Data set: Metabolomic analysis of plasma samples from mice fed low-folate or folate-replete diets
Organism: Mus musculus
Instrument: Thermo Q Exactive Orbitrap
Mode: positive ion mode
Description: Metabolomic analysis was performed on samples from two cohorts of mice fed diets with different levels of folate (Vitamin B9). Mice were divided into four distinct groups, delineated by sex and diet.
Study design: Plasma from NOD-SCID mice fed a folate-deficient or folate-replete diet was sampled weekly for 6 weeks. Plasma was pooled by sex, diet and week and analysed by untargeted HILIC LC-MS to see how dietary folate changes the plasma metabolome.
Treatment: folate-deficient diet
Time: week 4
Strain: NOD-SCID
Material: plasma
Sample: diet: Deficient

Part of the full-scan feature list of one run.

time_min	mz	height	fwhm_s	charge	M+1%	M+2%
8.63	910.131	1.7e5	8	-	-	-
8.63	178.123	1.3e5	43	-	-	-
8.63	158.081	1.2e5	9	-	-	-
8.63	198.113	7.8e4	8	-	-	-
8.65	710.876	3.9e5	9	-	-	-
8.65	292.035	3.1e5	20	-	-	-
8.65	742.189	2.7e5	9	-	-	-
8.65	744.775	2.5e5	11	-	-	-
8.65	803.586	2.0e5	11	-	-	-
8.65	972.482	1.5e5	7	-	-	-
8.65	669.179	1.4e5	9	-	-	-
8.65	524.371	1.4e5	21	-	-	-
8.65	226.180	9.5e4	14	-	-	-
8.67	758.830	3.1e5	5	-	-	-
8.67	853.307	3.0e5	5	2	67	-
8.67	781.409	1.7e5	9	-	-	-
8.67	758.721	1.4e5	9	-	-	-
8.67	190.050	9.7e4	14	-	-	-
8.69	744.490	2.4e5	6	-	-	-
8.71	282.118	2.2e5	8	-	-	-
8.71	710.784	2.0e5	7	-	-	-
8.71	142.086	1.7e5	17	-	-	-
8.73	711.011	3.7e5	11	-	-	-
8.73	323.000	2.2e5	15	-	-	-
8.73	742.488	2.0e5	9	-	-	-
8.73	252.108	1.9e5	6	-	-	-
8.73	190.108	1.5e5	25	-	-	-
8.75	875.434	2.2e5	7	-	-	-
8.75	706.940	2.0e5	7	-	-	-
8.75	890.032	1.9e5	22	-	-	-
8.75	676.311	1.7e5	11	-	-	-
8.75	874.030	1.5e5	7	-	-	-
8.75	252.144	1.1e5	8	-	-	-
8.77	968.807	3.9e5	7	-	-	-
8.77	875.129	3.2e5	15	-	-	-
8.77	261.121	2.1e5	9	-	-	-
8.77	297.004	1.7e5	8	-	-	-
8.77	734.569	1.7e5	40	-	-	-
8.79	219.027	2.6e5	31	-	-	-
8.79	853.370	2.5e5	7	-	-	-
8.79	205.057	2.3e5	15	-	-	-
8.79	218.150	1.9e5	7	-	-	-
8.79	212.112	1.8e5	18	-	-	-
8.79	602.190	1.6e5	7	-	-	-
8.79	308.028	9.9e4	5	-	-	-
8.81	868.569	3.4e5	11	-	-	-
8.81	853.242	2.9e5	11	-	-	-
8.81	782.727	2.5e5	11	-	-	-
8.81	392.105	2.4e5	11	-	-	-
8.81	162.076	1.7e5	18	-	-	-
8.81	245.083	1.6e5	8	-	-	-
8.81	212.079	1.5e5	40	-	-	-
8.83	78.067	4.7e5	11	-	-	-
8.83	286.140	3.8e5	13	-	-	-
8.83	84.044	2.1e5	11	-	-	-
8.83	469.079	1.5e5	7	-	-	-
8.85	758.828	3.4e5	6	-	-	-
8.85	742.139	3.3e5	8	-	-	-
8.85	743.742	2.7e5	9	-	-	-
8.87	107.065	4.6e5	11	-	-	-
8.87	156.070	4.5e5	7	-	-	-
8.87	676.128	4.0e5	4	-	-	-
8.87	803.114	2.9e5	8	-	-	-
8.87	875.530	2.8e5	22	-	-	-
8.87	164.029	2.8e5	8	-	-	-
8.87	969.031	2.0e5	7	-	-	-
8.89	156.082	4.6e5	8	-	-	-
8.89	710.785	4.5e5	34	-	-	-
8.89	743.641	4.1e5	9	-	-	-
8.89	675.990	2.9e5	16	-	-	-
8.89	111.055	2.6e5	52	-	-	-
8.89	813.683	2.3e5	34	-	-	-
8.91	708.421	4.6e5	8	-	-	-
8.93	187.070	4.7e5	16	-	-	-
8.93	446.159	3.3e5	11	-	-	-
8.93	318.129	3.0e5	14	-	-	-
8.93	136.022	2.0e5	543	-	-	-
8.94	744.775	4.6e5	23	-	-	-
8.94	125.000	3.7e5	13	-	-	-
8.94	284.106	3.0e5	7	-	-	-
8.94	72.055	2.4e5	9	-	-	-
8.94	117.076	2.3e5	18	-	-	-
8.94	367.164	2.2e5	14	-	-	-
8.94	780.549	2.1e5	18	-	-	-
8.96	822.961	4.7e5	13	-	-	-
8.96	803.406	3.9e5	7	-	-	-
8.96	87.079	2.1e5	6	-	-	-
8.96	82.052	1.8e5	13	-	-	-
8.98	296.066	4.7e5	11	-	-	-
8.98	781.711	3.0e5	6	-	-	-
8.98	970.141	2.3e5	14	-	-	-
8.98	361.087	2.3e5	9	-	-	-
8.98	221.018	1.7e5	5	-	-	-
9.00	86.060	4.4e5	20	-	-	-
9.00	853.558	3.7e5	30	-	-	-
9.00	810.351	2.5e5	9	-	-	-
9.02	803.468	4.7e5	19	-	-	-
9.02	676.176	2.9e5	13	-	-	-
9.02	140.118	1.9e5	34	-	-	-
9.04	193.134	1.5e5	11	-	-	-
